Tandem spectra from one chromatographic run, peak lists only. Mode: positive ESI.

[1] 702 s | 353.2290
84.096 / 40
86.972 / 35
124.025 / 40
248.138 / 35
305.725 / 39
309.100 / 35
353.229 / 999

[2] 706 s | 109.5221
72.938 / 23
74.998 / 33
77.999 / 27
84.003 / 16
86.007 / 43
87.005 / 999
90.948 / 18
96.010 / 309
98.014 / 13

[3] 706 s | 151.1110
69.070 / 23
78.999 / 61
81.070 / 20
87.004 / 155
88.004 / 619
96.010 / 45
97.010 / 999
106.015 / 122
111.020 / 155
113.963 / 25
115.964 / 95
116.972 / 38
123.116 / 22
131.974 / 22
133.974 / 104
138.980 / 68
151.111 / 16

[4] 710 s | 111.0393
51.054 / 41
87.005 / 999
88.005 / 490
89.003 / 106
96.010 / 336
97.010 / 443
98.008 / 177
106.015 / 65

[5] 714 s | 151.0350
69.994 / 25
78.999 / 60
87.005 / 157
88.005 / 655
96.010 / 30
97.010 / 999
106.015 / 159
111.021 / 171
113.964 / 24
115.964 / 111
116.972 / 43
120.026 / 10
131.974 / 23
133.975 / 103
138.980 / 74

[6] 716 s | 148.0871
64.928 / 276
123.964 / 999
124.015 / 257
128.077 / 37
142.025 / 48
148.087 / 314

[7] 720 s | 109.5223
71.941 / 12
72.938 / 33
74.998 / 37
77.999 / 28
84.004 / 12
86.007 / 40
87.005 / 999
90.948 / 27
95.012 / 13
96.010 / 267
98.014 / 13
105.015 / 10

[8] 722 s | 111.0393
77.999 / 70
87.005 / 999
88.005 / 277
89.002 / 66
96.010 / 306
97.010 / 480
98.008 / 289
106.015 / 83
107.013 / 39

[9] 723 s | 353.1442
52.704 / 22
57.795 / 22
75.775 / 21
91.054 / 118
202.222 / 24
353.145 / 999

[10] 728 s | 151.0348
69.994 / 14
78.999 / 72
87.005 / 92
88.005 / 644
96.010 / 26
97.010 / 999
106.015 / 94
111.021 / 146
113.964 / 12
115.964 / 98
116.972 / 32
120.026 / 15
131.974 / 12
133.975 / 102
138.980 / 88

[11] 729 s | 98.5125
56.050 / 13
56.965 / 26
57.046 / 999
58.029 / 36

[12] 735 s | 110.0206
72.937 / 28
74.998 / 26
77.999 / 29
84.003 / 24
86.006 / 33
87.004 / 999
88.005 / 220
96.010 / 281
97.010 / 398
106.015 / 109

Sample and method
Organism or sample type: Equus caballus
Study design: Plasma from Arabian horses with equine metabolic syndrome (obesity, hyperinsulinemia) and matched controls was profiled by untargeted LC-MS to find metabolic markers. Groups are control, EMS and EMS treated.
Material: blood plasma
Method: dd-MS2 acquisition
Title: Metabolomics Workbench ST000244 - GNPS - Metabolomic Diagnosis in Horse
Tags: Metabolomics Workbench, ST000244, comparison
